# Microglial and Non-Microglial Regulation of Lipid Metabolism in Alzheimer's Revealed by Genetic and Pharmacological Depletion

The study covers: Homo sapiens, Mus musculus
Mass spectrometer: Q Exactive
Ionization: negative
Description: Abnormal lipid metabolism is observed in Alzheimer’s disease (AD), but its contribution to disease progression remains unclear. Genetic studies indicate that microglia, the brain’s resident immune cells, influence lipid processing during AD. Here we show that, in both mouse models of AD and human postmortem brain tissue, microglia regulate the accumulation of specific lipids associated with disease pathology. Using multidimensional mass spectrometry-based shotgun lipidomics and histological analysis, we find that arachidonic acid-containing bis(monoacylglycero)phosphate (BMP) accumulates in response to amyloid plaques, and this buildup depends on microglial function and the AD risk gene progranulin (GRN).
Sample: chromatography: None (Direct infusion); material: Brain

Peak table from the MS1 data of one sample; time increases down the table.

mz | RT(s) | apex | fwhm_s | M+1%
780.582 | 21 | 3.7e4 | 18 | -
769.515 | 21 | 4.1e4 | 5 | -
838.366 | 21 | 3.3e4 | 4 | -
873.637 | 21 | 3.2e4 | 4 | -
770.566 | 22 | 4.1e4 | 13 | -
867.518 | 22 | 3.3e4 | 6 | -
837.472 | 22 | 3.7e4 | 8 | -
920.589 | 23 | 4.0e4 | 13 | -
862.554 | 23 | 4.0e4 | 3 | -
783.567 | 23 | 3.9e4 | 3 | -
913.459 | 23 | 3.6e4 | 5 | -
740.424 | 23 | 3.5e4 | 8 | -
873.520 | 23 | 3.9e4 | 15 | -
702.467 | 23 | 3.6e4 | 7 | -
860.470 | 23 | 3.6e4 | 8 | -
641.525 | 24 | 4.4e4 | 20 | -
950.441 | 24 | 3.0e4 | 5 | -
820.538 | 25 | 3.7e4 | 4 | -
732.551 | 25 | 3.5e4 | 4 | -
941.800 | 25 | 3.5e4 | 4 | -
738.537 | 25 | 3.3e4 | 9 | -
673.477 | 26 | 4.1e4 | 5 | -
831.485 | 26 | 4.0e4 | 13 | -
932.493 | 26 | 3.9e4 | 7 | -
782.602 | 26 | 3.9e4 | 5 | -
835.576 | 26 | 3.5e4 | 9 | -
852.524 | 26 | 4.0e4 | 4 | -
917.510 | 27 | 4.4e4 | 20 | -
807.608 | 27 | 3.9e4 | 4 | -
907.596 | 28 | 2.6e4 | 6 | -
850.508 | 30 | 3.9e4 | 3 | -
786.847 | 30 | 3.8e4 | 5 | -
926.516 | 30 | 3.7e4 | 6 | -
821.606 | 31 | 3.9e4 | 26 | -
830.588 | 31 | 3.9e4 | 4 | -
837.472 | 31 | 3.7e4 | 6 | -
714.504 | 32 | 3.9e4 | 12 | -
866.500 | 32 | 3.9e4 | 5 | -
819.610 | 32 | 3.4e4 | 10 | -
715.564 | 32 | 3.8e4 | 4 | -
860.551 | 32 | 3.4e4 | 6 | -
987.837 | 33 | 4.2e4 | 4 | -
760.582 | 33 | 3.2e4 | 11 | -
791.596 | 33 | 4.0e4 | 13 | -
807.608 | 33 | 2.9e4 | 4 | -
851.519 | 34 | 4.3e4 | 17 | -
913.460 | 34 | 3.1e4 | 4 | -
758.566 | 34 | 4.0e4 | 12 | -
641.524 | 34 | 4.0e4 | 6 | -
879.522 | 34 | 3.9e4 | 13 | -
654.944 | 34 | 3.2e4 | 3 | -
783.568 | 34 | 2.8e4 | 4 | -
590.497 | 36 | 3.9e4 | 5 | -
591.399 | 36 | 3.3e4 | 5 | -
849.572 | 37 | 2.7e4 | 4 | -
843.590 | 37 | 4.1e4 | 39 | -
730.561 | 37 | 4.1e4 | 4 | -
822.629 | 37 | 3.4e4 | 4 | -
884.470 | 38 | 4.0e4 | 5 | -
852.638 | 38 | 3.9e4 | 8 | -
992.919 | 38 | 3.7e4 | 3 | -
650.400 | 38 | 2.6e4 | 3 | -
754.937 | 40 | 4.1e4 | 5 | -
795.593 | 40 | 3.5e4 | 8 | -
876.482 | 41 | 4.3e4 | 18 | -
917.510 | 41 | 4.0e4 | 15 | -
900.482 | 41 | 3.6e4 | 6 | -
531.302 | 41 | 3.5e4 | 7 | -
810.596 | 41 | 3.4e4 | 3 | -
565.366 | 41 | 3.2e4 | 6 | -
658.429 | 41 | 2.8e4 | 4 | -
906.593 | 41 | 3.8e4 | 3 | -
890.680 | 41 | 3.7e4 | 6 | -
509.953 | 41 | 3.5e4 | 4 | -
960.930 | 41 | 3.3e4 | 5 | -
877.585 | 41 | 3.2e4 | 5 | -
866.499 | 41 | 3.0e4 | 5 | -
904.594 | 42 | 4.0e4 | 9 | -
846.477 | 42 | 3.7e4 | 6 | -
873.519 | 42 | 3.5e4 | 9 | -
878.636 | 42 | 3.1e4 | 5 | -
714.504 | 43 | 3.0e4 | 6 | -
893.617 | 43 | 3.8e4 | 11 | -
864.613 | 43 | 3.2e4 | 5 | -
913.460 | 44 | 3.5e4 | 6 | -
911.463 | 44 | 3.1e4 | 3 | -
884.470 | 44 | 3.4e4 | 8 | -
739.483 | 44 | 3.3e4 | 3 | -
629.373 | 46 | 3.5e4 | 10 | -
591.399 | 47 | 4.2e4 | 4 | -
820.538 | 47 | 4.2e4 | 8 | -
856.496 | 47 | 4.2e4 | 8 | -
810.596 | 47 | 3.8e4 | 13 | -
542.371 | 47 | 3.6e4 | 13 | -
851.519 | 47 | 3.1e4 | 3 | -
794.494 | 47 | 2.9e4 | 3 | -
904.651 | 47 | 3.6e4 | 5 | -
719.537 | 47 | 3.1e4 | 6 | -
976.925 | 48 | 4.3e4 | 7 | -
926.928 | 48 | 4.0e4 | 18 | -
506.322 | 48 | 3.9e4 | 10 | -
831.627 | 48 | 3.9e4 | 4 | -
838.520 | 48 | 3.9e4 | 14 | -
760.582 | 48 | 3.7e4 | 6 | -
852.638 | 48 | 3.6e4 | 4 | -
532.295 | 49 | 4.4e4 | 6 | -
814.514 | 49 | 4.2e4 | 11 | -
968.939 | 50 | 3.5e4 | 7 | -
654.944 | 51 | 4.2e4 | 17 | -
807.569 | 51 | 4.1e4 | 23 | -
568.436 | 51 | 3.1e4 | 6 | -
807.608 | 51 | 2.7e4 | 5 | -
858.550 | 51 | 4.3e4 | 11 | -
900.483 | 51 | 4.2e4 | 3 | -
903.520 | 51 | 3.5e4 | 9 | -
826.348 | 51 | 3.4e4 | 6 | -
559.950 | 51 | 3.0e4 | 4 | -
770.566 | 52 | 4.3e4 | 5 | -
531.302 | 52 | 3.8e4 | 9 | -
873.637 | 52 | 3.6e4 | 7 | -
905.516 | 52 | 3.6e4 | 5 | -
746.408 | 53 | 4.3e4 | 12 | -
814.719 | 53 | 4.3e4 | 6 | -
846.478 | 53 | 3.8e4 | 5 | -
877.586 | 53 | 3.3e4 | 4 | -
905.598 | 53 | 2.6e4 | 9 | -
864.612 | 54 | 4.1e4 | 3 | -
684.471 | 54 | 3.1e4 | 3 | -
758.566 | 54 | 4.4e4 | 12 | -
920.589 | 54 | 4.3e4 | 16 | -
558.403 | 54 | 4.3e4 | 14 | -
873.520 | 54 | 4.2e4 | 13 | -
821.606 | 54 | 3.8e4 | 4 | -
750.480 | 55 | 3.2e4 | 9 | -
739.483 | 56 | 4.0e4 | 5 | -
604.476 | 56 | 3.6e4 | 12 | -
725.526 | 56 | 2.8e4 | 5 | -
852.523 | 57 | 3.8e4 | 14 | -
838.520 | 57 | 3.3e4 | 3 | -
532.295 | 58 | 3.6e4 | 10 | -
904.555 | 58 | 3.4e4 | 8 | -
904.594 | 58 | 3.9e4 | 7 | -
780.583 | 58 | 3.1e4 | 3 | -
753.559 | 59 | 4.1e4 | 6 | -
926.929 | 59 | 4.3e4 | 5 | -
878.635 | 59 | 4.2e4 | 4 | -
725.432 | 59 | 4.0e4 | 5 | -
819.609 | 59 | 4.0e4 | 12 | -
554.950 | 59 | 3.9e4 | 4 | -
976.925 | 59 | 3.3e4 | 8 | -
754.548 | 62 | 3.3e4 | 5 | -
919.596 | 62 | 4.2e4 | 16 | -
809.562 | 62 | 4.0e4 | 19 | -
870.618 | 62 | 3.9e4 | 18 | -
820.538 | 62 | 3.3e4 | 9 | -
862.552 | 62 | 3.2e4 | 3 | -
905.515 | 63 | 3.2e4 | 5 | -
834.483 | 63 | 3.6e4 | 6 | -
629.373 | 63 | 3.3e4 | 6 | -
542.949 | 64 | 3.2e4 | 4 | -
903.520 | 64 | 3.6e4 | 7 | -
631.541 | 64 | 3.5e4 | 5 | -
794.494 | 64 | 3.4e4 | 3 | -
740.423 | 64 | 3.3e4 | 3 | -
592.946 | 65 | 4.1e4 | 8 | -
904.927 | 65 | 2.8e4 | 4 | -
960.930 | 66 | 4.0e4 | 20 | -
531.302 | 66 | 3.6e4 | 6 | -
886.504 | 66 | 3.6e4 | 4 | -
609.946 | 66 | 4.3e4 | 9 | -
732.551 | 66 | 4.3e4 | 4 | -
650.400 | 66 | 4.0e4 | 3 | -
851.516 | 66 | 3.9e4 | 4 | -
856.516 | 66 | 3.8e4 | 4 | -
819.571 | 67 | 3.8e4 | 8 | -
658.434 | 67 | 3.7e4 | 5 | -
833.518 | 67 | 3.6e4 | 8 | -
821.606 | 67 | 3.0e4 | 9 | -
772.579 | 67 | 3.8e4 | 9 | -
739.483 | 67 | 3.7e4 | 7 | -
826.935 | 67 | 3.3e4 | 4 | -
842.929 | 68 | 3.9e4 | 6 | -
816.545 | 68 | 3.8e4 | 8 | -
835.605 | 69 | 4.1e4 | 5 | -
824.527 | 69 | 3.9e4 | 2 | -
844.483 | 69 | 4.0e4 | 5 | -
542.949 | 69 | 3.9e4 | 4 | -
889.668 | 69 | 3.9e4 | 7 | -
818.606 | 69 | 3.2e4 | 4 | -
950.441 | 70 | 4.0e4 | 3 | -
942.922 | 70 | 3.9e4 | 8 | -
902.635 | 70 | 3.0e4 | 7 | -
900.483 | 70 | 4.2e4 | 7 | -
838.520 | 71 | 3.7e4 | 7 | -
852.524 | 71 | 4.1e4 | 3 | -
904.594 | 71 | 3.9e4 | 8 | -
879.522 | 72 | 4.2e4 | 20 | -
753.559 | 72 | 3.9e4 | 6 | -
740.516 | 72 | 3.3e4 | 6 | -
684.471 | 72 | 3.2e4 | 8 | -
903.521 | 73 | 4.0e4 | 18 | -
725.432 | 73 | 3.5e4 | 8 | -
892.926 | 73 | 3.4e4 | 5 | -
867.665 | 73 | 3.0e4 | 7 | -
861.544 | 74 | 4.3e4 | 5 | -
820.638 | 74 | 4.1e4 | 5 | -
851.571 | 74 | 3.9e4 | 3 | -
842.929 | 74 | 3.8e4 | 5 | -
866.500 | 74 | 3.4e4 | 6 | -
735.470 | 74 | 3.4e4 | 7 | -
874.603 | 74 | 3.4e4 | 7 | -
873.520 | 74 | 3.2e4 | 5 | -
905.598 | 75 | 4.2e4 | 6 | -
824.527 | 75 | 4.0e4 | 4 | -
776.495 | 75 | 3.8e4 | 6 | -
758.566 | 75 | 3.7e4 | 7 | -
531.302 | 75 | 3.7e4 | 8 | -
810.597 | 75 | 3.5e4 | 6 | -
820.849 | 75 | 3.2e4 | 7 | -
506.322 | 76 | 4.3e4 | 14 | -
846.477 | 76 | 3.7e4 | 5 | -
818.606 | 76 | 3.6e4 | 8 | -
879.522 | 76 | 3.1e4 | 6 | -
807.675 | 77 | 3.9e4 | 6 | -
950.441 | 77 | 3.3e4 | 4 | -
682.504 | 77 | 4.2e4 | 4 | -
838.366 | 77 | 3.2e4 | 4 | -
532.295 | 78 | 3.5e4 | 9 | -
533.233 | 78 | 3.1e4 | 4 | -
573.481 | 78 | 3.0e4 | 8 | -
820.639 | 78 | 2.6e4 | 4 | -
941.801 | 79 | 3.3e4 | 6 | -
604.476 | 80 | 3.4e4 | 7 | -
746.408 | 81 | 3.9e4 | 7 | -
537.265 | 82 | 3.7e4 | 5 | -
866.500 | 82 | 3.5e4 | 4 | -
911.463 | 82 | 3.2e4 | 7 | -
776.495 | 82 | 3.4e4 | 3 | -
628.379 | 82 | 3.2e4 | 3 | -
524.296 | 83 | 3.9e4 | 8 | -
890.680 | 83 | 3.7e4 | 9 | -
760.581 | 83 | 2.9e4 | 4 | -
786.847 | 83 | 4.0e4 | 13 | -
876.932 | 83 | 3.7e4 | 3 | -
819.610 | 83 | 3.0e4 | 4 | -
567.443 | 83 | 2.9e4 | 5 | -
770.566 | 84 | 4.2e4 | 3 | -
831.485 | 84 | 3.1e4 | 5 | -
843.590 | 84 | 3.4e4 | 3 | -
532.295 | 85 | 4.2e4 | 5 | -
822.480 | 85 | 3.6e4 | 4 | -
527.443 | 86 | 4.1e4 | 12 | -
814.719 | 86 | 4.0e4 | 9 | -
848.563 | 86 | 3.3e4 | 5 | -
926.517 | 87 | 4.1e4 | 8 | -
917.510 | 87 | 3.8e4 | 5 | -
892.926 | 87 | 3.7e4 | 9 | -
628.380 | 87 | 3.3e4 | 5 | -
824.351 | 87 | 2.7e4 | 4 | -
753.559 | 87 | 4.0e4 | 15 | -
852.524 | 87 | 3.4e4 | 13 | -
873.593 | 87 | 2.9e4 | 4 | -
526.954 | 88 | 4.2e4 | 12 | -
867.518 | 88 | 4.2e4 | 4 | -
807.675 | 88 | 3.0e4 | 4 | -
893.617 | 88 | 3.9e4 | 9 | -
816.545 | 88 | 3.7e4 | 2 | -
576.951 | 89 | 4.1e4 | 3 | -
906.592 | 89 | 4.1e4 | 5 | -
629.373 | 89 | 3.8e4 | 11 | -
920.588 | 89 | 3.7e4 | 4 | -
879.522 | 89 | 3.4e4 | 7 | -
558.403 | 90 | 4.1e4 | 21 | -
852.639 | 90 | 3.5e4 | 5 | -
740.423 | 90 | 3.4e4 | 3 | -
725.934 | 91 | 4.2e4 | 4 | -
684.471 | 91 | 3.8e4 | 6 | -
886.504 | 92 | 4.2e4 | 16 | -
793.544 | 92 | 3.5e4 | 10 | -
794.504 | 92 | 3.3e4 | 8 | -
769.458 | 93 | 3.2e4 | 6 | -
739.483 | 94 | 3.4e4 | 9 | -
804.933 | 94 | 3.2e4 | 5 | -
821.606 | 94 | 3.8e4 | 4 | -
844.484 | 96 | 4.2e4 | 8 | -
746.557 | 96 | 3.5e4 | 3 | -
834.484 | 96 | 3.1e4 | 6 | -
846.478 | 96 | 3.3e4 | 4 | -
864.613 | 97 | 3.7e4 | 4 | -
906.592 | 97 | 3.8e4 | 3 | -
904.594 | 97 | 3.5e4 | 8 | -
911.463 | 97 | 3.3e4 | 8 | -
850.508 | 98 | 4.2e4 | 4 | -
628.379 | 98 | 3.8e4 | 8 | -
725.934 | 98 | 3.5e4 | 3 | -
531.302 | 98 | 3.1e4 | 3 | -
741.500 | 98 | 4.1e4 | 12 | -
629.373 | 98 | 4.1e4 | 8 | -
715.565 | 98 | 3.8e4 | 5 | -
875.489 | 99 | 3.7e4 | 7 | -
780.580 | 100 | 4.2e4 | 4 | -
760.581 | 100 | 3.9e4 | 2 | -
675.472 | 100 | 3.6e4 | 5 | -
821.484 | 100 | 4.0e4 | 3 | -
506.322 | 101 | 4.2e4 | 14 | -
838.536 | 101 | 3.9e4 | 6 | -
878.635 | 102 | 4.1e4 | 6 | -
879.522 | 102 | 3.8e4 | 7 | -
807.675 | 103 | 4.0e4 | 8 | -
650.400 | 103 | 3.6e4 | 6 | -
843.590 | 103 | 3.1e4 | 5 | -
709.940 | 103 | 3.6e4 | 4 | -
565.366 | 105 | 3.1e4 | 4 | -
802.492 | 105 | 3.7e4 | 4 | -
823.539 | 106 | 4.4e4 | 9 | -
936.916 | 107 | 3.5e4 | 4 | -
754.548 | 107 | 3.5e4 | 7 | -
851.518 | 107 | 3.3e4 | 3 | -
917.510 | 108 | 4.1e4 | 7 | -
904.594 | 108 | 3.6e4 | 4 | -
868.945 | 108 | 4.0e4 | 7 | -
833.517 | 108 | 4.0e4 | 4 | -
532.295 | 108 | 3.2e4 | 4 | -
524.296 | 109 | 4.4e4 | 6 | -
889.668 | 109 | 4.2e4 | 9 | -
873.519 | 109 | 3.9e4 | 6 | -
776.495 | 109 | 3.6e4 | 5 | -
746.408 | 109 | 3.4e4 | 5 | -
860.937 | 109 | 4.3e4 | 5 | -
947.580 | 109 | 4.1e4 | 5 | -
655.504 | 110 | 4.1e4 | 7 | -
845.542 | 110 | 3.9e4 | 7 | -
628.379 | 110 | 3.6e4 | 8 | -
807.675 | 111 | 4.2e4 | 10 | -
739.483 | 112 | 4.0e4 | 4 | -
821.606 | 113 | 3.4e4 | 5 | -
838.536 | 114 | 3.2e4 | 4 | -
890.680 | 115 | 4.2e4 | 4 | -
920.589 | 116 | 4.3e4 | 5 | -
760.483 | 116 | 4.2e4 | 7 | -
532.295 | 116 | 4.1e4 | 5 | -
629.373 | 116 | 3.9e4 | 7 | -
926.517 | 116 | 3.4e4 | 3 | -
814.514 | 116 | 4.2e4 | 11 | -
675.938 | 117 | 4.3e4 | 16 | -
680.572 | 118 | 4.0e4 | 6 | -
903.520 | 118 | 4.3e4 | 11 | -
654.556 | 118 | 3.7e4 | 5 | -
626.525 | 118 | 3.7e4 | 6 | -
820.539 | 119 | 4.1e4 | 9 | -
740.424 | 119 | 3.9e4 | 10 | -
591.399 | 119 | 3.7e4 | 3 | -
604.948 | 119 | 3.5e4 | 5 | -
876.932 | 119 | 4.2e4 | 39 | -
704.941 | 119 | 4.2e4 | 12 | -
846.478 | 119 | 4.2e4 | 8 | -
795.593 | 119 | 4.1e4 | 5 | -
860.552 | 120 | 4.0e4 | 5 | -
860.471 | 120 | 3.1e4 | 5 | -
875.489 | 120 | 3.5e4 | 6 | -
893.617 | 121 | 4.0e4 | 5 | -
955.926 | 121 | 4.0e4 | 7 | -
754.548 | 121 | 3.8e4 | 5 | -
532.296 | 121 | 3.7e4 | 6 | -
770.932 | 122 | 4.0e4 | 5 | -
845.542 | 122 | 4.1e4 | 6 | -
947.581 | 122 | 4.1e4 | 6 | -
753.559 | 122 | 3.9e4 | 7 | -
628.380 | 122 | 3.7e4 | 7 | -
920.589 | 123 | 3.4e4 | 4 | -
810.539 | 125 | 4.4e4 | 3 | -
900.482 | 125 | 3.7e4 | 6 | -
849.593 | 125 | 3.7e4 | 4 | -
741.500 | 125 | 3.4e4 | 5 | -
629.373 | 126 | 4.0e4 | 4 | -
702.468 | 126 | 3.8e4 | 3 | -
788.940 | 126 | 3.4e4 | 3 | -
702.540 | 127 | 4.1e4 | 5 | -
873.593 | 127 | 4.0e4 | 9 | -
832.540 | 127 | 3.4e4 | 5 | -
807.570 | 128 | 4.3e4 | 8 | -
856.515 | 128 | 4.1e4 | 3 | -
685.588 | 128 | 4.1e4 | 12 | -
852.638 | 128 | 3.7e4 | 3 | -
860.937 | 129 | 4.3e4 | 5 | -
958.917 | 129 | 4.0e4 | 7 | -
824.351 | 130 | 4.1e4 | 5 | -
866.500 | 131 | 3.2e4 | 4 | -
904.595 | 133 | 3.6e4 | 11 | -
832.540 | 134 | 4.3e4 | 7 | -
911.463 | 134 | 3.8e4 | 9 | -
952.928 | 135 | 4.0e4 | 5 | -
850.508 | 135 | 4.0e4 | 6 | -
590.497 | 135 | 3.6e4 | 4 | -
619.285 | 136 | 3.6e4 | 7 | -
676.945 | 137 | 4.3e4 | 4 | -
810.539 | 137 | 4.3e4 | 3 | -
910.934 | 137 | 4.1e4 | 4 | -
890.680 | 138 | 4.1e4 | 9 | -
654.556 | 138 | 3.9e4 | 6 | -
